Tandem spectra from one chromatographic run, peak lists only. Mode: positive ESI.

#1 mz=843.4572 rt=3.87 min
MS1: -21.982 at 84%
# > 20 %
843.4578
# ≤ 20 %
653.0724

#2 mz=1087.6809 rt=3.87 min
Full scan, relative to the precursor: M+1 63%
# > 20 %
1087.6705
# ≤ 20 %
843.4414,843.5026,1084.3040,1084.3409

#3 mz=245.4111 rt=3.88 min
# > 20 %
85.0340,94.0656,112.0470,113.0503,142.0306,142.0457,144.0979

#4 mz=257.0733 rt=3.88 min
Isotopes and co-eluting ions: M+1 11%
# > 20 %
125.0754,257.0750

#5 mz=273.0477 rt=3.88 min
# > 20 %
152.0728

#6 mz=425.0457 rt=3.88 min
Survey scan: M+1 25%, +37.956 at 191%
# > 20 %
191.0462,235.0142
# ≤ 20 %
76.0176,76.0409,88.0180,103.0530,174.0211,184.0665,189.0258,205.9778,310.0307,333.0528,335.0613,335.0896,354.1888,379.0329,379.0575

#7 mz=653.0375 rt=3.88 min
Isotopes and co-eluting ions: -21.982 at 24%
# > 20 %
463.0063,653.0436
# ≤ 20 %
416.9834,441.0045,441.0341,570.2833,651.0306,651.0557

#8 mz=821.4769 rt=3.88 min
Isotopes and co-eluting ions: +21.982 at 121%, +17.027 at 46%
# > 20 %
548.3240,619.3221,672.3785,690.3922,803.4788
# ≤ 20 %
387.2487,435.2015,500.3159,506.2741,520.2945,520.3266,530.2720,530.3108,548.2845,601.3018,601.3260,601.3535,601.3811,619.3815,662.3702,672.3458,803.4509

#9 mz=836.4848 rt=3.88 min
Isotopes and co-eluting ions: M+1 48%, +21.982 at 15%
# > 20 %
184.0741,651.4968,651.5219,651.5685
# ≤ 20 %
104.1028,818.4731,833.8253

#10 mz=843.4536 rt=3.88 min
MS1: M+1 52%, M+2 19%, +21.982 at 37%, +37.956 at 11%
# > 20 %
843.4494
# ≤ 20 %
653.1693,826.2910,836.4608,836.5177

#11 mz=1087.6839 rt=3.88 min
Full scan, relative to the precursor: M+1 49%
# > 20 %
1087.6935
# ≤ 20 %
843.4167,843.4576,1084.2296,1084.2621,1084.3407

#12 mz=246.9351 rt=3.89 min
# > 20 %
85.0275,86.0308
# ≤ 20 %
57.0345,57.0675,60.0796,124.0873,144.1064,145.1050,188.0976

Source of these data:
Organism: Homo sapiens
Mass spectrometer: ABI Sciex 6600 TripleTOF
This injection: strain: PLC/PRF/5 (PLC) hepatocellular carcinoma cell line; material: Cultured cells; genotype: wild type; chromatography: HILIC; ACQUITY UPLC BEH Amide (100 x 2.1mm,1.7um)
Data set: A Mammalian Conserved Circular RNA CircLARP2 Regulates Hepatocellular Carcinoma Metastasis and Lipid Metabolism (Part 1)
